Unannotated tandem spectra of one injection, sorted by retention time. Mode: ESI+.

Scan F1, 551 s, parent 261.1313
129.960[64.5]
136.920[83.9]
149.007[83.9]
159.080[83.9]
163.994[45.1]
165.008[100.0]
169.989[64.5]
176.061[51.6]
196.007[64.5]
201.002[61.3]
207.857[61.3]
209.098[54.8]
218.922[77.4]
218.945[74.2]
240.011[58.1]
259.110[80.6]

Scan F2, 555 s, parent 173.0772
77.007[7.7]
97.994[8.8]
120.971[6.4]
131.001[7.2]
131.933[6.1]
132.002[6.1]
133.931[24.5]
135.960[3.5]
142.955[7.7]
149.940[6.9]
149.959[8.0]
150.038[6.9]
151.936[8.0]
155.969[9.0]
160.082[6.9]
173.077[100.0]

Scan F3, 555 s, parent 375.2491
134.999[8.9]
157.083[9.2]
164.948[9.2]
166.974[9.2]
183.909[6.9]
192.991[8.1]
204.876[7.5]
211.071[8.4]
214.862[7.8]
267.951[8.4]
304.973[10.7]
305.864[9.2]
314.841[9.5]
315.908[7.5]
326.801[10.9]
330.879[8.6]
334.881[9.5]
375.251[100.0]

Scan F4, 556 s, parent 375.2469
80.945[5.6]
136.062[6.1]
175.111[6.1]
189.013[5.9]
189.085[10.4]
191.049[7.0]
212.009[9.9]
232.911[6.1]
251.890[5.1]
282.955[4.8]
294.879[6.1]
310.844[5.1]
325.873[7.0]
338.420[6.7]
338.939[7.2]
358.290[5.3]
373.195[9.4]
375.251[100.0]

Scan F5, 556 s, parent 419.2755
86.095[6.4]
95.086[5.8]
163.017[6.8]
184.071[6.6]
204.000[5.8]
209.102[5.8]
242.898[7.0]
273.138[6.2]
302.800[5.8]
336.143[6.2]
337.207[5.3]
344.840[6.2]
371.268[13.4]
380.131[7.0]
389.254[8.0]
393.197[6.8]
398.764[7.8]
419.277[100.0]

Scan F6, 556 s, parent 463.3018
95.084[4.6]
159.114[4.4]
176.070[6.7]
186.090[10.7]
215.085[5.4]
337.171[5.1]
338.998[5.3]
342.965[4.9]
357.166[7.7]
373.990[4.6]
384.152[4.7]
385.180[8.9]
401.168[5.8]
401.916[4.7]
403.147[5.6]
414.281[6.0]
420.775[4.9]
463.302[100.0]

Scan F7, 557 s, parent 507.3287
86.094[6.7]
169.027[6.7]
177.012[7.2]
207.051[6.5]
241.993[7.2]
267.165[9.6]
284.963[7.5]
314.798[7.2]
316.883[8.7]
336.061[7.7]
341.213[11.8]
365.219[7.9]
398.924[7.9]
418.057[7.5]
445.226[7.9]
461.235[7.9]
505.327[9.4]
507.328[100.0]

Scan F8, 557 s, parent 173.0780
80.048[10.0]
117.927[5.4]
131.931[5.7]
131.954[5.7]
133.925[4.6]
149.955[10.5]
150.965[4.6]
167.958[6.4]
173.077[100.0]

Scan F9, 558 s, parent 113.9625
89.998[6.0]
90.947[16.7]
95.018[6.3]
99.004[7.6]
100.942[22.4]
100.998[7.9]
102.010[19.9]
102.947[13.1]
110.996[7.4]
113.962[100.0]

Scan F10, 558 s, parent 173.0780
110.915[7.9]
131.928[9.2]
132.007[6.8]
133.925[4.1]
149.944[6.5]
157.027[6.5]
163.960[7.9]
164.059[6.2]
173.078[100.0]

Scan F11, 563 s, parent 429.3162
136.055[12.5]
203.035[11.2]
209.021[10.8]
250.255[10.8]
267.891[10.8]
272.300[12.9]
299.202[10.4]
315.013[10.0]
319.190[11.2]
339.841[22.4]
343.809[13.3]
371.266[11.2]
371.750[12.5]
379.864[13.3]
380.035[13.3]
389.729[14.9]
398.248[12.0]
429.315[100.0]

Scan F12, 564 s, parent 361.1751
80.946[11.2]
110.065[10.4]
135.003[11.2]
218.167[8.9]
226.910[11.5]
247.919[8.9]
263.774[8.9]
271.917[9.3]
276.952[9.3]
285.232[9.7]
294.788[11.9]
294.885[10.0]
301.878[11.2]
304.084[13.4]
318.929[12.6]
336.884[10.0]
347.972[13.0]
361.174[100.0]

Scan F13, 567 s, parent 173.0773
113.939[5.6]
131.928[7.3]
131.955[12.6]
133.930[4.2]
149.940[17.8]
153.958[8.7]
163.975[9.8]
173.079[100.0]

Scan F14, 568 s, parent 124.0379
78.034[3.0]
95.060[1.5]
96.064[1.7]
99.950[2.7]
109.943[1.4]
113.959[1.3]
113.997[3.0]
114.954[1.3]
115.942[1.0]
116.141[1.7]
117.974[1.3]
124.039[100.0]

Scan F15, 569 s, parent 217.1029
76.046[6.4]
114.956[7.6]
118.964[7.3]
132.954[5.5]
133.933[5.2]
134.883[8.2]
134.960[6.7]
135.004[5.2]
149.016[7.6]
161.970[6.1]
169.950[5.5]
174.957[18.7]
176.953[15.2]
180.107[8.7]
180.985[5.2]
191.968[15.5]
193.971[9.3]
217.104[100.0]

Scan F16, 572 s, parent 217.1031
80.944[3.3]
90.946[4.0]
133.927[18.2]
135.926[13.8]
151.944[2.9]
153.936[4.8]
158.007[4.0]
165.113[5.7]
173.987[4.6]
174.950[5.2]
175.037[4.0]
176.941[6.3]
185.956[4.4]
194.984[7.6]
200.100[4.8]
209.081[3.4]
217.103[100.0]

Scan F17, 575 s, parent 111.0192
77.998[36.0]
78.998[37.5]
83.995[9.8]
87.004[70.0]
88.003[100.0]
89.002[22.7]
91.010[12.3]
91.027[11.4]
91.999[10.7]
96.007[47.9]
97.009[54.0]
98.003[29.7]
99.012[65.0]
99.044[10.1]
100.011[76.7]
105.013[20.2]
106.016[50.8]
109.021[18.6]

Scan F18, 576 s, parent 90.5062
78.000[10.6]
78.997[42.2]
82.997[12.2]
87.003[100.0]
88.003[22.1]

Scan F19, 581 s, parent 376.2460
75.024[8.8]
80.946[6.6]
135.054[7.9]
192.045[8.8]
195.113[7.1]
204.856[6.3]
241.894[7.9]
245.936[8.8]
264.123[9.3]
291.816[6.6]
295.051[11.2]
317.236[6.8]
334.964[7.4]
355.930[9.6]
368.035[9.3]
372.040[10.4]
374.309[6.6]
376.243[100.0]

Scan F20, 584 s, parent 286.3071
83.021[13.6]
121.009[9.1]
139.001[11.1]
140.999[15.1]
148.934[14.1]
192.870[9.6]
224.011[12.1]
227.988[12.1]
229.881[16.2]
243.160[16.2]
244.863[12.6]
245.858[13.6]
249.259[16.2]
252.915[14.6]
262.917[10.6]
268.845[11.6]
284.338[21.7]
286.309[100.0]

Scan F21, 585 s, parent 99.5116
77.999[90.3]
89.001[92.7]
97.004[82.9]
98.007[100.0]

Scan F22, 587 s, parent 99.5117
84.996[41.0]
87.005[41.0]
88.010[100.0]
96.965[21.8]
97.012[33.3]
97.055[24.4]
98.007[41.0]

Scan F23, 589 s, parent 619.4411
89.058[6.7]
194.009[6.3]
238.917[5.5]
252.023[7.1]
254.928[7.6]
335.016[6.7]
356.966[5.5]
376.724[5.5]
439.985[7.1]
443.300[6.1]
466.490[5.9]
475.962[6.5]
486.472[7.1]
487.731[5.7]
530.223[7.8]
568.807[8.2]
616.504[5.9]
619.441[100.0]

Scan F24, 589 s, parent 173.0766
92.901[6.2]
122.019[7.9]
126.119[4.5]
127.973[3.2]
131.928[11.8]
131.945[5.1]
132.892[5.1]
133.926[12.0]
141.077[7.1]
149.958[4.9]
151.945[6.9]
154.969[12.6]
155.969[7.5]
159.959[4.7]
173.076[100.0]

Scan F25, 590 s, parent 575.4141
80.946[6.8]
125.034[7.6]
253.083[6.1]
273.216[6.6]
311.264[6.1]
393.157[7.1]
408.264[6.6]
412.779[6.1]
444.994[7.1]
453.741[6.6]
459.526[6.1]
461.210[7.1]
476.516[6.6]
504.353[8.3]
528.283[8.3]
538.543[7.1]
539.170[7.6]
575.412[100.0]

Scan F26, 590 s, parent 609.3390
78.043[6.8]
97.026[5.9]
221.081[4.4]
235.100[5.7]
285.095[4.6]
289.990[6.2]
337.199[4.8]
368.785[4.6]
387.206[5.0]
480.223[8.2]
506.072[4.4]
538.201[4.6]
544.685[6.4]
551.375[4.6]
557.712[7.7]
601.729[4.8]
607.317[11.6]
609.337[100.0]

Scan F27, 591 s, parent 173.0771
113.021[8.6]
115.953[5.2]
125.961[8.6]
130.088[14.4]
130.967[6.1]
130.989[9.8]
131.929[40.1]
132.000[5.5]
132.890[8.6]
133.925[3.4]
151.942[3.7]
162.938[5.5]
173.079[100.0]

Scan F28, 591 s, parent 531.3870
135.001[4.5]
136.063[3.6]
197.050[3.7]
214.936[3.9]
241.033[4.2]
305.719[5.3]
318.896[4.2]
320.807[4.5]
333.940[4.0]
368.831[4.0]
369.015[3.9]
384.008[3.9]
410.963[6.1]
411.010[4.2]
412.016[4.6]
455.250[3.7]
476.832[4.6]
531.384[100.0]

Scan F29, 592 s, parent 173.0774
113.963[9.3]
115.964[3.5]
121.011[4.3]
130.060[11.2]
131.921[4.1]
131.953[5.4]
133.930[12.4]
149.001[3.3]
169.053[4.1]
173.079[100.0]

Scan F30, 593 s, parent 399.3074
137.125[4.3]
167.020[4.0]
167.035[4.0]
184.073[14.4]
226.085[3.9]
233.901[6.1]
266.947[5.1]
284.862[4.1]
305.931[4.1]
311.288[7.0]
337.197[4.8]
342.245[4.7]
361.721[4.8]
371.752[5.3]
378.749[4.4]
380.246[5.6]
388.259[4.0]
399.306[100.0]

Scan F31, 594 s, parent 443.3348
156.985[12.3]
184.070[11.9]
184.888[14.5]
261.040[11.9]
324.857[13.2]
360.753[11.9]
363.216[11.9]
371.263[12.8]
382.242[13.2]
399.779[14.1]
409.782[12.3]
410.954[16.3]
413.983[14.5]
421.773[19.8]
422.819[13.7]
424.338[14.5]
427.384[14.5]
443.333[100.0]

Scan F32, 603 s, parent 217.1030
84.041[5.9]
93.882[4.6]
133.927[8.9]
135.925[8.9]
151.937[5.2]
160.081[5.2]
174.950[4.1]
176.958[2.6]
193.015[6.9]
217.104[100.0]

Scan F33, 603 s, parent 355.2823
90.976[9.9]
135.042[9.1]
155.106[8.7]
171.972[8.7]
175.132[6.8]
181.119[8.4]
198.997[9.5]
215.848[7.6]
218.865[7.2]
223.034[13.3]
264.900[11.0]
312.076[10.3]
331.254[10.6]
331.306[9.9]
331.675[7.2]
331.824[10.3]
331.874[7.2]
355.282[100.0]

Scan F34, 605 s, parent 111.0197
77.998[28.1]
78.999[25.8]
79.998[19.5]
82.996[13.1]
84.996[18.6]
87.003[30.8]
88.002[100.0]
89.002[15.4]
91.010[11.8]
93.001[23.1]
97.010[31.7]
98.005[10.9]
99.010[33.0]
99.120[16.3]
100.011[55.7]
106.012[24.0]
109.027[19.0]
111.020[13.1]

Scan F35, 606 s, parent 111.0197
77.999[8.0]
79.001[13.6]
79.997[10.7]
83.996[8.8]
86.998[7.8]
88.004[100.0]
89.000[7.5]
91.003[5.8]
97.012[6.6]
97.998[9.0]
99.005[6.8]
100.012[51.6]
101.005[3.6]
106.012[9.0]
109.016[19.5]

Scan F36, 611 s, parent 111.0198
78.999[97.8]
83.998[33.5]
85.003[13.5]
87.004[68.7]
88.003[100.0]
97.006[60.4]
97.030[14.8]
97.985[10.9]
98.001[17.0]
99.016[7.8]
99.948[10.9]
99.986[6.1]
100.014[63.0]
101.015[22.2]
101.946[7.4]
106.011[18.3]
109.021[8.7]

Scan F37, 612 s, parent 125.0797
78.036[16.7]
80.047[29.4]
83.060[21.6]
84.960[66.7]
112.950[15.7]
115.960[100.0]
116.977[44.1]
120.976[44.1]
122.023[23.5]

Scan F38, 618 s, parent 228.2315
90.975[6.1]
115.960[11.8]
148.086[11.0]
152.970[8.6]
158.958[11.0]
164.962[10.2]
184.887[11.0]
184.936[12.2]
185.049[7.8]
185.921[9.4]
186.026[4.5]
196.939[9.4]
204.945[11.4]
212.123[5.7]
213.997[10.2]
228.234[100.0]

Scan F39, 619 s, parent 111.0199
78.999[60.4]
83.998[10.9]
87.004[9.3]
88.004[58.5]
89.003[15.5]
97.009[100.0]
98.007[29.1]
100.010[39.9]
100.087[9.3]
101.010[10.9]
101.946[8.1]
103.090[14.3]
105.999[8.9]
109.014[25.2]

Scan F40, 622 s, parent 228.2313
92.945[6.6]
115.962[9.6]
116.984[12.3]
118.965[7.6]
126.068[7.3]
130.999[6.6]
140.995[7.6]
145.954[5.0]
149.914[8.0]
158.965[12.3]
162.992[6.3]
171.062[10.0]
175.114[16.3]
185.880[8.0]
190.975[5.6]
205.991[6.0]
228.232[100.0]

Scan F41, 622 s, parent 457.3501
80.946[6.8]
90.977[7.6]
152.989[7.8]
162.939[6.8]
163.008[6.5]
172.970[7.0]
220.060[6.5]
222.879[6.0]
259.995[8.3]
267.964[8.3]
270.307[7.3]
345.120[9.6]
412.790[9.9]
414.249[6.8]
414.780[8.6]
424.488[6.8]
445.322[9.1]
457.346[100.0]

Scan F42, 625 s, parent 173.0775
113.937[5.2]
130.060[27.5]
131.930[3.7]
132.100[10.5]
132.888[5.2]
140.951[5.9]
144.079[13.0]
149.006[9.3]
149.936[5.2]
149.962[6.2]
151.973[6.2]
155.971[5.9]
156.102[11.7]
159.950[7.7]
162.040[9.3]
173.078[100.0]

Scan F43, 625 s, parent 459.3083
127.148[4.7]
136.935[3.8]
179.037[3.6]
205.048[3.9]
206.914[4.7]
207.023[4.7]
308.858[6.1]
345.200[4.2]
367.193[3.6]
380.904[4.1]
404.722[5.2]
412.780[4.2]
427.266[5.8]
446.329[4.1]
447.323[3.9]
457.283[3.6]
457.356[10.0]
459.308[100.0]

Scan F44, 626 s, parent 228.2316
90.978[7.2]
109.098[4.1]
115.962[4.5]
125.983[4.1]
133.974[4.1]
139.995[5.1]
141.992[3.1]
162.998[3.2]
182.974[3.3]
184.005[3.3]
185.953[3.1]
186.950[8.9]
186.981[3.5]
204.988[3.1]
205.011[2.8]
212.203[3.1]
215.989[2.8]
228.230[100.0]

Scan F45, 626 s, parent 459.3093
137.132[6.6]
173.096[6.2]
174.136[6.4]
204.073[8.4]
210.926[8.8]
216.003[6.2]
235.056[5.9]
277.790[7.3]
300.154[5.9]
330.116[6.6]
336.770[8.4]
354.299[8.1]
390.259[6.4]
417.208[7.5]
422.790[8.8]
445.324[5.9]
457.346[41.2]
459.308[100.0]

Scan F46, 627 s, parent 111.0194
78.998[29.0]
83.995[12.1]
87.005[20.5]
88.003[100.0]
88.065[5.4]
89.002[17.9]
93.001[25.0]
96.992[11.2]
97.008[80.4]
97.999[15.2]
100.010[71.9]
101.047[5.8]
102.956[9.4]
106.009[13.4]
106.027[18.8]
107.012[17.9]
109.019[57.6]
111.019[15.2]

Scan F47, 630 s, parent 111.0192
78.003[9.2]
78.998[48.1]
83.996[18.4]
84.997[13.0]
88.004[49.7]
91.007[8.5]
92.993[6.3]
97.009[100.0]
98.000[23.1]
99.010[13.3]
100.011[82.6]
101.010[10.4]
106.015[14.6]
107.017[8.2]
109.019[46.8]
111.019[16.5]

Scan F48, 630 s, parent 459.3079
117.970[10.1]
167.007[5.4]
177.013[4.0]
188.012[3.5]
259.946[3.8]
271.103[3.5]
282.749[3.8]
326.341[4.1]
341.990[3.5]
386.988[3.7]
396.761[3.1]
406.895[4.2]
415.739[3.7]
420.855[3.7]
436.810[3.3]
457.264[3.1]
457.355[8.9]
459.306[100.0]

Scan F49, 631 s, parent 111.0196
78.998[32.0]
79.995[2.9]
83.996[13.4]
87.005[17.6]
88.003[79.2]
89.001[3.4]
91.009[10.2]
92.008[12.1]
93.001[11.8]
96.986[9.4]
97.009[58.5]
98.005[27.6]
99.984[5.8]
100.013[100.0]
101.003[7.6]
109.017[35.7]
111.018[24.7]

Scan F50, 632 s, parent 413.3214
80.938[8.3]
184.072[9.5]
185.050[9.5]
230.906[8.0]
271.807[7.4]
311.175[8.9]
314.767[10.4]
319.192[19.9]
321.988[8.0]
322.237[7.7]
337.198[44.5]
338.192[8.9]
339.224[12.0]
371.266[27.3]
410.864[8.3]
411.197[7.7]
411.244[11.0]
413.324[100.0]

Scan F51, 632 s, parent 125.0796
78.035[61.4]
84.043[93.2]
84.953[56.8]
96.044[38.7]
102.037[61.4]
107.070[86.4]
115.962[56.8]
116.972[34.1]
117.963[100.0]

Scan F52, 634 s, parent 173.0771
106.064[11.9]
113.940[7.8]
114.949[7.2]
138.125[10.0]
148.941[9.4]
154.967[6.6]
173.078[100.0]

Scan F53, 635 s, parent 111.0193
78.998[86.9]
79.997[14.0]
88.004[89.0]
91.006[12.7]
97.009[100.0]
98.001[22.4]
99.009[10.5]
100.012[8.8]
109.013[24.1]

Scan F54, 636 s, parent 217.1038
133.927[19.4]
158.081[3.2]
159.006[5.6]
164.166[8.9]
173.963[4.4]
174.899[6.7]
174.955[4.0]
175.961[5.8]
176.951[9.1]
176.983[5.6]
178.100[6.7]
186.111[8.1]
212.886[6.7]
217.104[100.0]

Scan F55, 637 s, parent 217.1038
97.099[4.3]
98.974[4.7]
99.989[5.2]
133.926[13.2]
133.971[2.9]
151.939[9.0]
169.940[4.1]
174.960[9.4]
176.117[5.2]
199.875[2.5]
200.957[4.3]
217.103[100.0]

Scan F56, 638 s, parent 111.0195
78.999[40.2]
83.996[26.8]
87.003[30.3]
88.004[54.7]
88.021[12.6]
89.003[8.3]
92.947[11.4]
93.001[12.6]
97.008[85.1]
98.006[35.4]
98.883[15.4]
100.012[100.0]
105.008[4.3]
107.971[5.1]
109.020[48.8]
111.017[8.7]

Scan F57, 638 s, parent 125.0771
78.034[17.7]
84.960[15.6]
92.946[14.3]
102.945[23.8]
109.075[21.8]
115.962[100.0]
116.972[46.3]
118.968[12.9]
120.089[17.0]

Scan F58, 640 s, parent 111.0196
78.997[100.0]
79.996[10.2]
84.995[10.6]
88.003[63.0]
97.008[69.4]
98.001[38.3]
98.997[17.0]
100.015[44.7]
101.009[8.1]
106.015[23.8]
108.019[11.5]
109.020[60.8]

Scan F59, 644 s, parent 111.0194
77.998[13.4]
78.997[50.7]
79.997[13.9]
88.004[93.3]
88.980[13.4]
89.001[33.0]
97.006[57.4]
97.020[32.5]
98.007[23.4]
99.016[12.4]
99.947[11.5]
100.013[64.6]
101.004[14.8]
106.014[12.4]
109.019[100.0]
111.019[11.5]

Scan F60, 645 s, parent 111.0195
78.001[10.0]
78.997[32.2]
88.003[100.0]
89.005[23.4]
97.010[38.3]
98.005[24.5]
100.013[63.2]
101.010[11.5]
106.012[13.0]
107.010[10.7]
109.019[20.3]
111.021[24.1]

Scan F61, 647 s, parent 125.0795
83.063[13.5]
101.947[14.7]
112.953[9.4]
115.966[31.8]
116.974[30.0]
117.960[10.0]
125.079[100.0]

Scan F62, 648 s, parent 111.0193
78.999[49.5]
83.994[32.4]
88.003[100.0]
89.002[23.4]
91.006[78.7]
96.012[23.4]
97.008[93.1]
97.996[21.8]
100.013[86.7]
101.011[37.8]
106.012[33.5]
106.144[7.4]
109.017[45.2]

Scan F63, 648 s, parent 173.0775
116.970[3.3]
130.058[4.8]
130.993[7.4]
133.930[8.6]
154.085[6.0]
173.077[100.0]

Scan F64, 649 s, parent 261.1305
132.987[9.1]
147.005[6.2]
175.970[7.1]
186.885[8.1]
201.131[5.8]
208.875[6.8]
214.884[5.8]
218.946[5.8]
222.881[10.4]
236.906[8.8]
243.881[13.0]
261.129[100.0]

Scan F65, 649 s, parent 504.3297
134.998[8.3]
184.074[5.7]
191.128[5.5]
209.146[5.9]
217.098[5.5]
236.119[9.8]
242.930[7.2]
252.125[5.7]
305.174[8.8]
332.181[6.6]
357.065[5.9]
362.237[6.6]
388.241[6.8]
434.713[6.6]
444.314[7.2]
445.310[6.8]
502.313[17.5]
504.330[100.0]

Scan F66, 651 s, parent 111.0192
78.998[39.9]
87.003[29.3]
87.954[6.0]
88.003[100.0]
89.004[30.7]
97.010[63.6]
97.999[17.0]
98.992[13.4]
100.012[50.2]
100.954[4.9]
101.009[25.1]
106.017[10.2]
109.015[11.7]

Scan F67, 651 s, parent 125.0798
80.047[43.2]
84.045[10.8]
84.956[17.6]
116.971[41.9]
117.959[9.5]
125.081[100.0]

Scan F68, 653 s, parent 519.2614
84.042[4.8]
87.043[3.5]
111.115[3.0]
127.037[3.4]
234.973[3.3]
235.132[4.2]
251.040[3.4]
307.109[5.7]
363.169[11.8]
370.254[3.2]
371.266[5.7]
374.827[3.3]
391.761[3.3]
428.904[3.8]
466.020[3.5]
504.256[4.2]
517.335[3.5]
519.263[100.0]

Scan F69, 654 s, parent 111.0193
78.982[11.7]
78.997[25.7]
83.997[25.7]
84.997[17.5]
88.004[50.0]
89.002[28.1]
96.986[8.7]
97.009[100.0]
98.007[5.8]
98.071[10.7]
100.012[64.1]
100.035[5.8]
100.917[11.2]
101.013[15.5]
106.014[12.1]
107.008[14.6]

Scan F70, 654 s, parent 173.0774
90.941[4.1]
111.962[7.3]
114.942[8.7]
128.103[8.1]
130.945[6.4]
133.922[11.6]
173.078[100.0]

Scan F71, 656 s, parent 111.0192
78.998[71.9]
79.033[14.1]
83.997[30.7]
87.004[14.1]
88.004[100.0]
89.000[14.6]
91.014[20.1]
96.008[13.6]
97.008[85.4]
98.002[34.7]
99.003[13.6]
99.994[12.6]
100.012[82.4]
101.008[7.5]
101.136[7.0]
106.012[27.1]
109.017[89.0]
111.021[11.6]

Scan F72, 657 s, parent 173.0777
90.970[5.6]
130.063[6.4]
131.929[5.1]
133.934[3.2]
173.077[100.0]

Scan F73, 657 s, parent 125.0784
84.063[19.1]
84.959[7.7]
115.964[52.4]
116.973[16.7]
119.954[10.1]
125.077[100.0]

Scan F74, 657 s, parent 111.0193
78.999[32.2]
79.996[10.7]
83.989[12.2]
88.003[71.1]
88.997[7.0]
93.002[13.0]
97.008[100.0]
97.999[10.7]
100.014[44.1]
101.007[8.1]
106.002[6.3]
109.032[5.2]

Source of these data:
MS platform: maXis
Run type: blank
Dataset: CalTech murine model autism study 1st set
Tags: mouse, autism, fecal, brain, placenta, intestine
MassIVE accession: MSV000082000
